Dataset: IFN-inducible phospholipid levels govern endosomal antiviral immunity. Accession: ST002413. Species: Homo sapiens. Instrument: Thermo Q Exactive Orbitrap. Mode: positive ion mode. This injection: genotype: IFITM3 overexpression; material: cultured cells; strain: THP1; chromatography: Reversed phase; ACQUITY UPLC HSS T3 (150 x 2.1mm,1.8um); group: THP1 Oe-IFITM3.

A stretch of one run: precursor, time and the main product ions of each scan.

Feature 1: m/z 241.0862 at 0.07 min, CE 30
98.9759 / 100%
103.0761 / 8%
114.9831 / 8%
116.9863 / 48%
134.9967 / 18%
140.0019 / 16%
157.9747 / 9%
158.0125 / 24%
158.9729 / 18%
160.0459 / 15%
175.9852 / 23%
176.0221 / 8%
176.9830 / 26%
177.9803 / 11%

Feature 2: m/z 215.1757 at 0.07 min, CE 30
98.9760 / 98%
114.0917 / 37%
116.9719 / 33%
116.9861 / 50%
133.9745 / 28%
134.9725 / 39%
152.9831 / 27%
155.1179 / 30%
175.9851 / 69%
176.0229 / 33%
176.9825 / 82%
193.9958 / 26%
194.9939 / 100%
215.1760 / 52%

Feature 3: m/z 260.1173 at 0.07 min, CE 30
98.9758 / 100%
114.9830 / 9%
116.9862 / 48%
134.9965 / 15%
135.9566 / 7%
140.0018 / 11%
158.0122 / 24%
158.9728 / 16%
160.0456 / 10%
164.9297 / 10%
175.9847 / 15%
176.0236 / 17%
176.9831 / 37%
177.0435 / 12%

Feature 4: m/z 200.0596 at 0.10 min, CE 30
98.9758 / 90%
114.9830 / 51%
116.9724 / 40%
116.9860 / 40%
118.9675 / 16%
131.9957 / 16%
134.9966 / 17%
135.9565 / 29%
153.9670 / 37%
157.9744 / 16%
158.9725 / 43%
175.9853 / 67%
176.9830 / 100%
177.9801 / 32%

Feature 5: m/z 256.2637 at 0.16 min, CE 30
54.9453 / 13%
55.9847 / 13%
60.9618 / 13%
98.9758 / 100%
116.9725 / 19%
116.9861 / 28%
157.9747 / 24%
158.0126 / 69%
175.9857 / 72%
176.0235 / 72%
176.9830 / 48%
193.9951 / 30%
194.9938 / 65%
256.2640 / 38%

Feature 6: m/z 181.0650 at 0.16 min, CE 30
86.0971 / 4%
98.9758 / 100%
116.9730 / 11%
116.9862 / 48%
118.9674 / 7%
134.9965 / 18%
138.9929 / 6%
139.9879 / 7%
140.0018 / 5%
140.1042 / 5%
142.0355 / 8%
142.1227 / 7%
160.0458 / 12%
178.1229 / 3%

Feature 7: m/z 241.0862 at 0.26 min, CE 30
98.9759 / 100%
103.0758 / 5%
116.9724 / 6%
116.9862 / 41%
134.9966 / 14%
140.0019 / 15%
157.9749 / 7%
158.0126 / 20%
158.9724 / 14%
160.0455 / 13%
175.9850 / 15%
176.0229 / 8%
176.9831 / 21%
177.9810 / 8%

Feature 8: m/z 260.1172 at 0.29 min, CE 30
98.9759 / 100%
116.9862 / 55%
134.9965 / 16%
140.0020 / 12%
153.9673 / 9%
158.0126 / 21%
158.9723 / 26%
160.0452 / 14%
164.9303 / 19%
175.9855 / 11%
176.0232 / 14%
176.9833 / 27%
177.0434 / 13%
194.9935 / 12%

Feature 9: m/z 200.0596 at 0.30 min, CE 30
98.9759 / 92%
114.9830 / 49%
116.9724 / 41%
116.9861 / 46%
118.9677 / 19%
131.9955 / 20%
132.9932 / 15%
135.9567 / 23%
153.9671 / 33%
157.9751 / 15%
158.9724 / 37%
175.9852 / 67%
176.9831 / 100%
177.9801 / 35%

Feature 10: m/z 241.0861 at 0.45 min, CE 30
98.9758 / 100%
114.9828 / 5%
116.9862 / 49%
134.9964 / 19%
140.0019 / 15%
142.0351 / 5%
157.9750 / 7%
158.0127 / 19%
158.9724 / 11%
160.0457 / 14%
175.9850 / 19%
176.0226 / 9%
176.9832 / 22%
177.9799 / 9%

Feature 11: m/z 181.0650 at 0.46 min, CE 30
98.9758 / 100%
116.9730 / 10%
116.9862 / 49%
118.9674 / 4%
119.0192 / 6%
134.9967 / 15%
138.9928 / 6%
139.9879 / 6%
140.0018 / 3%
140.1047 / 4%
142.0351 / 8%
142.1227 / 4%
160.0455 / 10%
178.1225 / 3%

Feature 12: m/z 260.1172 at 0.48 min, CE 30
98.9759 / 100%
104.9928 / 7%
116.9860 / 43%
134.9963 / 13%
158.0124 / 19%
158.9725 / 16%
160.0454 / 8%
164.9299 / 13%
175.9850 / 12%
176.0231 / 14%
176.9832 / 39%
177.0186 / 9%
177.0435 / 10%
177.9802 / 8%

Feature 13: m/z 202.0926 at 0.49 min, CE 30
98.9759 / 85%
114.9830 / 51%
116.9728 / 16%
116.9862 / 44%
118.9677 / 27%
132.9931 / 16%
133.9909 / 9%
134.9967 / 16%
135.9565 / 28%
153.9671 / 34%
158.9725 / 44%
175.9852 / 25%
176.9830 / 100%
177.9803 / 40%

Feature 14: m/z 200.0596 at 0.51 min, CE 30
98.9758 / 87%
114.9829 / 43%
116.9724 / 38%
116.9860 / 45%
118.9677 / 18%
131.9956 / 18%
132.9930 / 16%
134.9965 / 18%
135.9565 / 24%
153.9671 / 29%
158.9726 / 42%
175.9853 / 65%
176.9830 / 100%
177.9802 / 36%

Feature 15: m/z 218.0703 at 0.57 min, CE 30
98.9759 / 100%
114.9829 / 31%
116.9861 / 40%
118.1229 / 13%
134.9725 / 26%
135.9568 / 25%
152.9833 / 14%
153.9673 / 39%
158.0128 / 13%
158.9728 / 29%
175.9852 / 26%
176.9832 / 85%
194.9935 / 38%
195.9896 / 17%

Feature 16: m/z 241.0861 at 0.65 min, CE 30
98.9758 / 100%
103.0758 / 4%
114.9831 / 5%
116.9862 / 42%
134.9967 / 14%
140.0019 / 12%
157.9749 / 7%
158.0124 / 22%
158.9726 / 14%
160.0458 / 11%
175.9851 / 12%
176.0229 / 7%
176.9832 / 17%
177.9808 / 7%

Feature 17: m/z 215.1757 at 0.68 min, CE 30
98.9761 / 89%
114.0914 / 22%
116.9720 / 19%
116.9860 / 47%
133.9748 / 29%
134.9721 / 28%
155.1175 / 23%
158.0127 / 21%
175.9855 / 76%
176.0224 / 21%
176.9831 / 65%
193.9959 / 40%
194.9930 / 100%
215.1755 / 29%

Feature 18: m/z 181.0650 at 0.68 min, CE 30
56.9658 / 3%
98.9759 / 100%
116.9732 / 9%
116.9862 / 50%
118.9679 / 5%
119.0192 / 4%
134.9965 / 17%
138.9927 / 6%
139.9876 / 8%
140.1053 / 4%
142.0347 / 6%
142.1225 / 6%
158.0126 / 3%
160.0455 / 10%

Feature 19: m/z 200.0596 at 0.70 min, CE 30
98.9758 / 90%
114.9829 / 50%
116.9724 / 38%
116.9861 / 48%
118.9677 / 19%
131.9954 / 16%
134.9965 / 15%
135.9565 / 30%
153.9670 / 32%
157.9748 / 20%
158.9724 / 41%
175.9853 / 75%
176.9829 / 100%
177.9803 / 33%

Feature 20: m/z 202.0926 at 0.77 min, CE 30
98.9758 / 81%
114.9829 / 44%
116.9727 / 13%
116.9862 / 39%
118.9675 / 20%
132.9931 / 16%
133.9908 / 15%
134.9966 / 15%
135.9565 / 31%
153.9670 / 36%
158.9725 / 43%
175.9851 / 21%
176.9829 / 100%
177.9803 / 40%

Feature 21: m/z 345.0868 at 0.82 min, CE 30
301.0973 / 1%
345.0869 / 100%

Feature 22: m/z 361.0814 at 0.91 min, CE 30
97.0288 / 5%
114.0376 / 4%
130.0500 / 3%
150.0777 / 3%
152.0567 / 100%
217.0639 / 11%
361.0816 / 46%

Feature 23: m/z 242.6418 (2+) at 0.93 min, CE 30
70.0659 / 70%
86.0970 / 49%
88.0399 / 41%
102.1282 / 40%
104.1074 / 100%
125.0001 / 65%
142.0322 / 28%
151.9835 / 22%
153.6125 / 27%
184.0730 / 31%
185.1287 / 24%
242.6422 / 41%
245.1126 / 22%
306.2172 / 23%

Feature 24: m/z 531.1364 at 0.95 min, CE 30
86.0971 / 4%
184.0733 / 100%
185.0769 / 6%

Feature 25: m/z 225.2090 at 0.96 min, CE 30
142.9481 / 10%
164.9300 / 100%
168.9637 / 6%

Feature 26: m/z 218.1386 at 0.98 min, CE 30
80.9485 / 100%
104.9927 / 7%

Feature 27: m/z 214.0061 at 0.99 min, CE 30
80.9486 / 12%
86.9936 / 6%
90.9773 / 15%
96.9223 / 66%
98.9195 / 28%
104.9928 / 25%
134.0189 / 43%
135.0031 / 7%
136.0481 / 14%
154.0585 / 6%
158.0301 / 6%
169.9859 / 15%
176.0410 / 37%
214.0063 / 100%

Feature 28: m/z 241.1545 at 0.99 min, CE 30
80.9485 / 77%
82.9456 / 63%
90.9772 / 20%
96.9223 / 52%
98.9194 / 84%
104.9927 / 18%
142.9483 / 10%
160.0345 / 49%
164.9302 / 28%
180.9039 / 86%
181.0465 / 11%
182.9021 / 10%
203.0525 / 100%
241.1544 / 17%

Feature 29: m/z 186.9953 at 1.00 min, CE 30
104.9927 / 100%

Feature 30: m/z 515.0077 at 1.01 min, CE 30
104.9927 / 91%
186.9953 / 100%
187.9988 / 5%
268.9982 / 40%

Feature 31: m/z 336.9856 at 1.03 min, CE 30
90.9772 / 12%
104.9927 / 100%
134.0187 / 3%
169.9858 / 5%
172.9797 / 11%
176.0411 / 15%
176.0644 / 4%
186.9117 / 6%
186.9954 / 34%

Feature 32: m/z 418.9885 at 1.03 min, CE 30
90.9772 / 8%
104.9927 / 100%
172.9798 / 12%
176.0408 / 3%
186.9954 / 46%

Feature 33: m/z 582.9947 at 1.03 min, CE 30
90.9772 / 4%
104.9927 / 93%
172.9797 / 9%
176.0410 / 6%
186.9954 / 100%
187.9989 / 5%
244.9541 / 4%
254.9826 / 15%
268.9155 / 7%
268.9983 / 50%
270.0016 / 4%
350.9179 / 7%

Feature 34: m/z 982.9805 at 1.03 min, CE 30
104.9927 / 25%
186.9953 / 51%
202.9693 / 5%
244.9539 / 38%
246.9511 / 12%
268.9983 / 100%
270.0018 / 6%
284.9721 / 7%
350.9180 / 6%
351.0014 / 6%
408.9599 / 15%
410.9571 / 6%
433.0044 / 13%
490.9633 / 7%

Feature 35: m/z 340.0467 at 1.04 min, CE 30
90.9773 / 8%
96.9223 / 90%
104.9928 / 66%
120.9665 / 11%
134.0190 / 23%
172.9792 / 7%
176.0083 / 13%
176.0411 / 100%
176.0652 / 53%
177.0247 / 20%
186.9118 / 8%
186.9956 / 17%
202.8861 / 12%
260.8439 / 8%

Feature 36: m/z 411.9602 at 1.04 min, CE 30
80.9485 / 23%
82.9455 / 18%
104.9927 / 100%
186.9120 / 12%
186.9953 / 40%
244.9541 / 4%
246.9510 / 4%
268.9146 / 10%

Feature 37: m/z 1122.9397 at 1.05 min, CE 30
104.9927 / 27%
120.9662 / 8%
136.9401 / 7%
186.9953 / 53%
202.9692 / 19%
244.9537 / 20%
268.9982 / 100%
284.9721 / 34%
351.0015 / 7%
408.9600 / 10%
433.0043 / 23%
448.9790 / 8%
490.9628 / 8%
515.0077 / 11%

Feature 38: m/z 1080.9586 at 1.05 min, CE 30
96.9222 / 8%
104.9927 / 27%
120.9665 / 11%
186.9953 / 51%
202.9692 / 17%
244.9540 / 15%
260.9278 / 23%
262.9251 / 8%
268.9982 / 100%
284.9721 / 33%
408.9591 / 8%
424.9334 / 9%
433.0041 / 19%
515.0069 / 8%

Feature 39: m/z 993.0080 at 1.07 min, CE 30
104.9927 / 21%
186.9953 / 51%
202.9690 / 4%
244.9538 / 3%
254.9825 / 12%
268.9982 / 100%
270.0015 / 7%
284.9721 / 6%
350.9186 / 4%
351.0013 / 7%
418.9886 / 5%
433.0043 / 19%
515.0076 / 4%

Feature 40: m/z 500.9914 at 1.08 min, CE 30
90.9772 / 5%
104.9927 / 92%
172.9798 / 15%
186.9953 / 100%
187.9987 / 5%
254.9826 / 15%
268.9982 / 29%

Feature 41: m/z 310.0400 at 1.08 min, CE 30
104.9927 / 100%
168.9636 / 7%
186.9953 / 15%

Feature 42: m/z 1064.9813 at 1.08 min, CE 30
104.9927 / 24%
120.9666 / 6%
186.9954 / 46%
202.9688 / 10%
244.9538 / 30%
246.9505 / 9%
268.9983 / 100%
270.0023 / 7%
284.9718 / 20%
350.9194 / 9%
351.0008 / 7%
408.9603 / 17%
433.0045 / 16%
490.9619 / 9%

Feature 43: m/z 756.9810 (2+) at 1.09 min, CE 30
104.9927 / 39%
120.9665 / 15%
186.9953 / 73%
202.9694 / 28%
244.9535 / 11%
260.9284 / 12%
262.9249 / 23%
268.9982 / 100%
270.0017 / 9%
284.8907 / 9%
284.9721 / 41%
350.9174 / 15%
366.8926 / 11%
433.0037 / 13%

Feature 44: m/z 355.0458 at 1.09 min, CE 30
103.0759 / 5%
104.9927 / 100%
105.9961 / 28%
106.9969 / 11%
120.9666 / 8%
186.9117 / 7%
186.9953 / 28%
187.9987 / 20%
188.9997 / 9%
191.0401 / 15%
191.0762 / 4%
192.0150 / 6%
192.0401 / 5%

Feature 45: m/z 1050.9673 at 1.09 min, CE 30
104.9927 / 35%
120.9666 / 7%
186.9953 / 57%
202.9692 / 15%
244.9534 / 16%
254.9828 / 7%
268.9982 / 100%
284.9723 / 26%
350.9181 / 8%
351.0013 / 7%
408.9603 / 6%
433.0049 / 19%
515.0070 / 10%
596.9266 / 6%

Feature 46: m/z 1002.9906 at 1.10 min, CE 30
92.0769 / 8%
104.9927 / 38%
120.9664 / 12%
128.9537 / 8%
136.9400 / 8%
186.9954 / 65%
202.9690 / 24%
262.9250 / 9%
268.9984 / 100%
284.9716 / 29%
310.0377 / 7%
350.9163 / 7%
351.0009 / 7%
433.0050 / 16%

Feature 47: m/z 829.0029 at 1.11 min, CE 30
104.9927 / 35%
120.9663 / 3%
172.9796 / 4%
186.9954 / 71%
187.9984 / 4%
202.9686 / 4%
254.9828 / 16%
268.9165 / 6%
268.9983 / 100%
270.0016 / 9%
284.9729 / 5%
350.9180 / 8%
351.0020 / 4%
433.0038 / 6%

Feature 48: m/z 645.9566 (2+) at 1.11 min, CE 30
104.9927 / 94%
120.9663 / 40%
128.9535 / 26%
136.9402 / 81%
186.9955 / 94%
202.9696 / 58%
218.9433 / 33%
268.9153 / 60%
268.9979 / 69%
284.9724 / 40%
350.9182 / 100%
432.9234 / 29%
514.9239 / 52%
596.9252 / 54%

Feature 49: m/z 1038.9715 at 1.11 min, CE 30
104.9930 / 29%
120.9662 / 18%
128.9538 / 8%
136.9404 / 15%
186.9951 / 55%
202.9694 / 34%
218.9431 / 14%
268.9979 / 100%
284.9718 / 57%
300.9464 / 13%
350.9176 / 11%
433.0045 / 25%
448.9802 / 12%
515.0095 / 11%

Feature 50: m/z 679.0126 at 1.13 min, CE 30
104.9927 / 50%
128.9534 / 4%
186.9122 / 3%
186.9953 / 91%
187.9986 / 5%
202.9702 / 5%
268.9155 / 17%
268.9983 / 100%
270.0017 / 8%
284.9725 / 4%
350.9185 / 14%

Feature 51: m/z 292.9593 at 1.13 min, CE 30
104.9927 / 4%
128.9536 / 100%

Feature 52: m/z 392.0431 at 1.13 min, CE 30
62.9826 / 21%
104.9927 / 100%
128.9537 / 12%
144.9275 / 34%
144.9848 / 11%
168.9637 / 31%
186.9119 / 32%
186.9954 / 64%
204.9223 / 8%
226.9048 / 10%
228.0371 / 31%
268.9150 / 17%
268.9973 / 9%
310.0400 / 7%

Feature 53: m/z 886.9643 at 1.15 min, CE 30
71.0192 / 53%
78.9564 / 62%
86.0971 / 68%
104.9928 / 99%
144.9267 / 55%
186.9966 / 63%
255.0889 / 61%
268.9992 / 100%
415.0012 / 61%
596.9308 / 63%

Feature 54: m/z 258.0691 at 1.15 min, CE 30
62.9826 / 4%
78.9563 / 5%
90.9773 / 19%
94.9301 / 18%
96.9223 / 39%
98.9759 / 16%
104.9927 / 100%
105.9959 / 10%
116.9862 / 6%
140.1046 / 9%
176.0658 / 31%
176.9828 / 6%
202.8855 / 10%
219.0832 / 6%

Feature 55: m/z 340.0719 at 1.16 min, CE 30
96.9226 / 5%
104.9927 / 32%
164.9300 / 13%
175.0349 / 5%
176.0657 / 100%
177.0600 / 4%
180.9046 / 5%
186.9122 / 13%
186.9950 / 8%
202.8855 / 7%
204.9219 / 5%
220.8977 / 4%
260.8452 / 5%
288.8600 / 7%

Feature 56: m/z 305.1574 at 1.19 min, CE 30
59.0851 / 2%
62.9826 / 2%
76.0224 / 3%
84.0448 / 3%
104.9926 / 8%
142.9482 / 3%
162.0214 / 2%
164.9299 / 16%
186.9120 / 19%
202.8860 / 2%
204.9226 / 5%
215.1278 / 3%
288.8600 / 16%
305.1571 / 100%

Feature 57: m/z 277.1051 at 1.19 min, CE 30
57.0708 / 13%
86.0970 / 17%
92.0760 / 17%
98.9760 / 26%
128.9538 / 100%
146.1529 / 16%
149.0234 / 34%
176.0242 / 10%
180.9043 / 50%
196.8779 / 21%
275.1486 / 30%
277.1037 / 74%

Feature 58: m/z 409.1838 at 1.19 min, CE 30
62.9826 / 14%
78.9563 / 20%
104.9925 / 58%
128.9533 / 11%
144.9274 / 12%
164.9287 / 10%
186.9121 / 73%
186.9956 / 18%
204.9220 / 16%
244.8710 / 16%
268.9155 / 45%
288.8611 / 16%
407.1840 / 10%
409.1834 / 100%

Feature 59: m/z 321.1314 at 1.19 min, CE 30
104.9928 / 100%
112.0511 / 13%
128.9534 / 19%
164.9301 / 48%
180.9036 / 19%
186.9124 / 21%
202.8856 / 15%
220.8963 / 13%
229.1418 / 13%
280.9076 / 24%
304.8343 / 30%
319.1371 / 22%
319.1711 / 14%
321.1304 / 73%

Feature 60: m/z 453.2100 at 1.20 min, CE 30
89.0605 / 12%
101.9534 / 8%
114.9613 / 9%
186.9116 / 11%
210.0498 / 19%
300.8658 / 9%
453.2098 / 100%

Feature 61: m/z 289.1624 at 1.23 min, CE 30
104.9928 / 29%
164.9299 / 100%
186.9118 / 36%
199.1320 / 14%
204.2234 / 10%
289.1614 / 89%

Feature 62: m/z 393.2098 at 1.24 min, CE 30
104.9928 / 48%
115.1308 / 23%
128.9537 / 66%
144.9274 / 66%
144.9845 / 31%
149.0234 / 100%
157.9439 / 24%
168.9639 / 40%
186.9126 / 73%
186.9954 / 28%
226.9041 / 36%
266.9001 / 32%
276.3137 / 29%
393.2067 / 59%

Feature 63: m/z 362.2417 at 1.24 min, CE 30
80.0892 / 12%
104.9928 / 100%
128.9537 / 39%
132.1481 / 13%
152.0566 / 51%
164.9301 / 18%
288.8604 / 27%
304.8339 / 23%
359.2387 / 22%
362.2405 / 34%

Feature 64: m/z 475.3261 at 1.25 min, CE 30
89.0607 / 28%
128.9537 / 56%
135.9270 / 26%
144.9273 / 68%
147.0740 / 29%
226.9039 / 30%
475.3253 / 100%

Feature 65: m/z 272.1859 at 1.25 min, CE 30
58.0661 / 11%
80.9639 / 4%
104.9928 / 100%
105.9961 / 15%
128.9536 / 7%
181.9855 / 9%
183.9820 / 6%
246.8574 / 5%

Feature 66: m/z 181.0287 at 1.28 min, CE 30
60.0817 / 13%
86.0971 / 93%
98.0581 / 13%
98.9758 / 100%
116.9724 / 10%
116.9862 / 45%
124.9379 / 11%
125.0001 / 47%
134.9969 / 12%
140.1047 / 76%
142.0350 / 13%
142.9481 / 33%
160.0452 / 13%
178.1228 / 7%

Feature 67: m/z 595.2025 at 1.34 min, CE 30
180.1948 / 37%
287.0906 / 100%
381.9210 / 36%
387.7968 / 38%
440.6854 / 39%
468.7437 / 37%

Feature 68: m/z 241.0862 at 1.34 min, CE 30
98.9759 / 100%
116.9862 / 46%
134.9966 / 18%
140.0022 / 11%
142.0346 / 9%
158.0127 / 23%
158.9728 / 19%
160.0450 / 21%
175.9849 / 19%
176.0231 / 8%
176.9830 / 28%
177.9809 / 11%
202.8860 / 11%
220.8970 / 8%

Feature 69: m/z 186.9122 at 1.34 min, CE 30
60.0816 / 12%
86.0971 / 50%
87.1004 / 5%
104.9927 / 23%
119.0191 / 6%
125.0000 / 32%
142.9482 / 4%
170.1540 / 12%
184.0733 / 100%
185.0771 / 11%
186.9118 / 7%

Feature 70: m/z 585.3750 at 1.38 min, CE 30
89.0601 / 29%
102.0918 / 100%
367.8045 / 31%
425.9914 / 29%
585.3740 / 58%

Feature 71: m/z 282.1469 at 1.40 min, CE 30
83.0861 / 8%
92.0781 / 6%
98.9763 / 6%
104.9928 / 18%
120.9658 / 8%
164.9303 / 100%
180.9032 / 7%
202.8859 / 12%
226.9043 / 9%
242.8778 / 10%
266.8789 / 10%

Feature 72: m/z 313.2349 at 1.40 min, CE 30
82.5746 / 13%
83.0429 / 13%
93.3099 / 14%
104.1074 / 100%
210.1356 / 30%

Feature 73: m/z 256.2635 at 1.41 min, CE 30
92.0767 / 31%
95.0861 / 48%
98.9760 / 82%
116.9860 / 50%
157.9745 / 34%
158.0122 / 39%
172.9532 / 30%
175.9854 / 81%
176.0229 / 100%
176.9827 / 47%
194.9936 / 77%
256.2625 / 69%

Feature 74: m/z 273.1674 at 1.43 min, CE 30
60.9460 / 9%
95.0860 / 12%
195.1382 / 28%
232.1169 / 13%
273.1674 / 100%

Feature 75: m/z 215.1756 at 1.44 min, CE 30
98.9757 / 100%
114.0915 / 37%
116.9861 / 48%
134.9724 / 38%
152.9700 / 18%
152.9840 / 17%
155.1179 / 54%
157.9744 / 32%
158.9724 / 23%
175.9853 / 55%
176.9829 / 59%
193.9958 / 33%
194.9940 / 75%
215.1756 / 58%

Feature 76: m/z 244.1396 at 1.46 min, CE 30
98.9759 / 90%
101.0089 / 41%
116.9862 / 42%
119.0191 / 100%
124.0246 / 23%
137.0294 / 26%
142.0349 / 89%
160.0456 / 83%
161.0660 / 77%
162.0433 / 25%
164.9300 / 33%
179.0761 / 34%
186.9122 / 47%
227.0932 / 30%

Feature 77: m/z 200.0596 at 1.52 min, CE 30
98.9759 / 81%
114.9830 / 45%
116.9724 / 37%
116.9861 / 46%
118.9676 / 21%
131.9954 / 23%
135.9566 / 30%
153.9670 / 32%
157.9749 / 19%
158.9723 / 39%
160.0454 / 23%
175.9852 / 66%
176.9830 / 100%
177.9806 / 31%

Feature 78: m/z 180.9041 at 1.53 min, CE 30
86.0970 / 7%
98.9759 / 100%
116.9722 / 8%
116.9862 / 51%
119.0191 / 5%
134.9964 / 15%
139.9878 / 6%
140.0021 / 4%
140.1046 / 18%
142.0350 / 22%
142.1226 / 5%
160.0454 / 27%
178.0561 / 8%
180.9037 / 6%

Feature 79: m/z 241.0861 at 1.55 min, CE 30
98.9759 / 100%
114.9830 / 7%
116.9862 / 43%
134.9963 / 14%
140.0018 / 12%
142.0347 / 14%
158.0126 / 23%
158.9727 / 15%
160.0453 / 38%
175.9850 / 19%
176.0232 / 7%
176.9834 / 25%
177.9811 / 9%
178.0560 / 8%

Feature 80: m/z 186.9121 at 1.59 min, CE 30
60.0817 / 11%
86.0970 / 44%
87.1004 / 6%
101.0091 / 10%
104.9926 / 8%
119.0192 / 21%
120.0201 / 6%
124.9999 / 29%
137.0296 / 6%
142.0350 / 9%
142.9485 / 6%
170.1540 / 31%
184.0733 / 100%
185.0766 / 8%

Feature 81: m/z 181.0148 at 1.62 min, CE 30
86.0971 / 26%
98.9758 / 100%
98.9846 / 15%
116.9731 / 9%
116.9862 / 46%
119.0192 / 14%
125.0000 / 15%
127.0155 / 10%
134.9964 / 17%
140.1045 / 16%
142.0350 / 28%
142.9483 / 6%
160.0455 / 31%
178.0558 / 7%

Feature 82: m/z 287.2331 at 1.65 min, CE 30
85.0289 / 8%
92.0758 / 8%
104.9927 / 9%
120.9653 / 9%
142.8921 / 6%
164.9299 / 22%
165.9079 / 6%
184.1696 / 100%
185.1734 / 8%
222.9214 / 6%

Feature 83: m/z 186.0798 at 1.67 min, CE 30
60.0817 / 10%
86.0971 / 48%
98.9847 / 98%
101.0088 / 10%
119.0191 / 32%
125.0001 / 32%
127.0156 / 35%
137.0294 / 6%
142.0351 / 13%
142.9482 / 5%
155.0471 / 10%
160.0455 / 9%
170.1539 / 19%
184.0733 / 100%

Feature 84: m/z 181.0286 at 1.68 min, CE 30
86.0971 / 8%
98.9759 / 33%
98.9847 / 100%
116.9730 / 4%
116.9862 / 19%
119.0193 / 5%
125.0001 / 4%
127.0156 / 52%
134.9967 / 5%
140.1047 / 5%
142.0350 / 9%
155.0467 / 15%
160.0454 / 12%
178.0559 / 3%

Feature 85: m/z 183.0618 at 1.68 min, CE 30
60.0816 / 7%
86.0971 / 36%
98.9758 / 29%
98.9846 / 100%
101.0089 / 7%
116.9862 / 15%
119.0192 / 23%
125.0000 / 21%
127.0156 / 49%
134.9969 / 5%
137.0293 / 6%
142.0349 / 20%
155.0466 / 14%
160.0454 / 14%

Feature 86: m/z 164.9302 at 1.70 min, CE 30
61.0293 / 15%
62.9825 / 8%
101.0089 / 20%
119.0192 / 48%
120.0200 / 8%
123.0552 / 11%
124.0244 / 13%
137.0297 / 7%
142.0349 / 100%
143.0365 / 14%
144.0325 / 14%
160.0454 / 17%
162.1274 / 9%
164.9301 / 47%

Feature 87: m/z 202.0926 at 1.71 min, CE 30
98.9759 / 69%
114.9829 / 53%
116.9724 / 18%
116.9861 / 40%
118.9677 / 22%
119.0194 / 22%
132.9928 / 18%
135.9566 / 30%
153.9669 / 37%
158.9726 / 35%
160.0454 / 31%
175.9854 / 21%
176.9830 / 100%
177.9803 / 36%

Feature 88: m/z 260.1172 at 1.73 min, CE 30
98.9759 / 100%
116.9863 / 49%
134.9966 / 12%
140.0017 / 10%
142.0349 / 7%
142.9478 / 16%
158.0124 / 20%
158.9722 / 23%
160.0453 / 40%
164.9303 / 76%
175.9853 / 10%
176.0231 / 13%
176.9831 / 35%
178.0554 / 9%

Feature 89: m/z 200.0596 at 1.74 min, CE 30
98.9759 / 90%
114.9830 / 50%
116.9724 / 38%
116.9860 / 45%
118.9677 / 22%
131.9954 / 16%
135.9566 / 28%
153.9670 / 34%
157.9745 / 15%
158.9723 / 43%
160.0457 / 25%
175.9852 / 66%
176.9830 / 100%
177.9803 / 35%

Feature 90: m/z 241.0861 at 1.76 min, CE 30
98.9758 / 100%
116.9862 / 49%
119.0192 / 11%
134.9964 / 13%
140.0016 / 12%
142.0350 / 15%
158.0123 / 25%
158.9726 / 13%
160.0454 / 46%
161.0657 / 9%
175.9852 / 20%
176.9830 / 26%
177.9808 / 10%
178.0562 / 9%

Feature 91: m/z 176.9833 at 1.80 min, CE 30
58.0661 / 31%
60.0566 / 35%
70.0659 / 38%
98.9759 / 77%
114.0915 / 39%
116.0708 / 32%
116.9723 / 39%
116.9860 / 40%
118.0864 / 100%
118.1228 / 34%
118.9672 / 40%
119.0493 / 57%
138.9927 / 45%
175.1199 / 39%
